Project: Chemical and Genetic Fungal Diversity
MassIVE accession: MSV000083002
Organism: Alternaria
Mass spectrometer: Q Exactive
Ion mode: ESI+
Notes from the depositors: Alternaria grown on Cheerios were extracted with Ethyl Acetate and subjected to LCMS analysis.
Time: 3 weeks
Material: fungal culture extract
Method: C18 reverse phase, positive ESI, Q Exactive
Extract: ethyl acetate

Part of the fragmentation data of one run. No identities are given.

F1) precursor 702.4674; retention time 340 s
m/z=60.0445; intensity=6089
m/z=81.0697; intensity=356
m/z=83.0853; intensity=205
m/z=95.0853; intensity=401
m/z=109.1009; intensity=228
m/z=280.2627; intensity=1373
m/z=298.2732; intensity=1445
m/z=316.2836; intensity=10000
m/z=317.2868; intensity=1135

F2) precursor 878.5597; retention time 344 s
m/z=70.0650; intensity=635
m/z=81.0697; intensity=357
m/z=95.0853; intensity=389
m/z=109.1009; intensity=218
m/z=217.1328; intensity=468
m/z=245.1280; intensity=217
m/z=269.1492; intensity=284
m/z=280.2627; intensity=1470
m/z=298.2731; intensity=1631
m/z=299.2763; intensity=210
m/z=316.2835; intensity=10000
m/z=317.2868; intensity=1093
m/z=416.2173; intensity=224
m/z=535.2903; intensity=352
m/z=563.2842; intensity=536

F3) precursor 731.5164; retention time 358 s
m/z=60.0445; intensity=6489
m/z=81.0697; intensity=201
m/z=95.0853; intensity=256
m/z=264.2678; intensity=275
m/z=270.2788; intensity=262
m/z=280.2620; intensity=229
m/z=282.2783; intensity=1787
m/z=300.2887; intensity=2072
m/z=318.2991; intensity=10000
m/z=319.3025; intensity=682

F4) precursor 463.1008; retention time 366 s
m/z=205.0490; intensity=3486
m/z=227.0692; intensity=224
m/z=255.0646; intensity=336
m/z=259.0594; intensity=9810
m/z=260.0628; intensity=782
m/z=271.0593; intensity=10000
m/z=272.0628; intensity=894
m/z=445.0920; intensity=254

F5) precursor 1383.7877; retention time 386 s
m/z=541.3330; intensity=1423
m/z=703.3837; intensity=10000
m/z=704.3867; intensity=1321

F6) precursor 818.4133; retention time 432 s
m/z=201.1632; intensity=307
m/z=362.1038; intensity=995
m/z=363.1112; intensity=478
m/z=419.1744; intensity=10000
m/z=420.1783; intensity=1263
m/z=577.2834; intensity=811
m/z=578.2864; intensity=214
m/z=621.3089; intensity=1370
m/z=622.3120; intensity=333

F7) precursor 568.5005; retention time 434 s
m/z=72.0807; intensity=378
m/z=81.0697; intensity=185
m/z=86.0598; intensity=194
m/z=98.0599; intensity=299
m/z=156.1382; intensity=222
m/z=182.1537; intensity=534
m/z=186.1485; intensity=364
m/z=198.1485; intensity=406
m/z=200.1641; intensity=8730
m/z=201.1671; intensity=535
m/z=352.3199; intensity=645
m/z=528.1916; intensity=233
m/z=550.4935; intensity=263
m/z=568.5025; intensity=10000

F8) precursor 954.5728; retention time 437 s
m/z=138.0546; intensity=184
m/z=226.0680; intensity=528
m/z=244.0785; intensity=786
m/z=417.2257; intensity=124
m/z=435.2344; intensity=224
m/z=459.2354; intensity=128
m/z=477.2445; intensity=1693
m/z=478.2479; intensity=230
m/z=495.2550; intensity=2007
m/z=496.2581; intensity=292
m/z=515.2603; intensity=323
m/z=536.2823; intensity=210
m/z=578.2916; intensity=510
m/z=608.3011; intensity=255
m/z=638.3115; intensity=573
m/z=639.3152; intensity=99
m/z=698.3326; intensity=2583
m/z=699.3348; intensity=564
m/z=751.4933; intensity=184
m/z=792.5217; intensity=157
m/z=894.5484; intensity=155
m/z=954.5721; intensity=10000

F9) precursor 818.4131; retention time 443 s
m/z=201.1633; intensity=217
m/z=362.1035; intensity=537
m/z=363.1112; intensity=300
m/z=419.1742; intensity=10000
m/z=420.1780; intensity=1294
m/z=577.2832; intensity=796
m/z=621.3085; intensity=1550
m/z=622.3118; intensity=373

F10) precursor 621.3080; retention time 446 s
m/z=105.0697; intensity=247
m/z=145.1008; intensity=361
m/z=201.1633; intensity=598
m/z=258.0910; intensity=277
m/z=339.1117; intensity=385
m/z=349.0967; intensity=272
m/z=362.1045; intensity=303
m/z=365.1278; intensity=251
m/z=375.1114; intensity=487
m/z=376.1195; intensity=1160
m/z=377.1269; intensity=775
m/z=387.1113; intensity=738
m/z=389.1273; intensity=624
m/z=401.1260; intensity=326
m/z=417.1583; intensity=262
m/z=420.1455; intensity=477
m/z=421.1531; intensity=559
m/z=443.1735; intensity=345
m/z=455.1721; intensity=223
m/z=577.2834; intensity=9780
m/z=578.2864; intensity=1907
m/z=621.3084; intensity=10000

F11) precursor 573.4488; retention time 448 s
m/z=67.0542; intensity=4976
m/z=69.0698; intensity=3635
m/z=81.0697; intensity=7266
m/z=83.0853; intensity=2920
m/z=93.0697; intensity=3608
m/z=95.0853; intensity=10000
m/z=97.1010; intensity=3845
m/z=105.0696; intensity=2659
m/z=107.0853; intensity=3760
m/z=109.1010; intensity=4766
m/z=119.0854; intensity=3062
m/z=121.1009; intensity=4795
m/z=123.1165; intensity=2642
m/z=133.1008; intensity=2698
m/z=135.1166; intensity=2739
m/z=147.1164; intensity=3774
m/z=184.0729; intensity=7900
m/z=277.2155; intensity=3875
m/z=387.3244; intensity=4336
m/z=459.3466; intensity=3264
m/z=555.4394; intensity=6860
m/z=573.4549; intensity=7642

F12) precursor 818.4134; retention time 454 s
m/z=362.1033; intensity=309
m/z=363.1110; intensity=247
m/z=419.1741; intensity=10000
m/z=420.1782; intensity=1351
m/z=577.2832; intensity=919
m/z=578.2863; intensity=216
m/z=621.3085; intensity=1879
m/z=622.3115; intensity=481
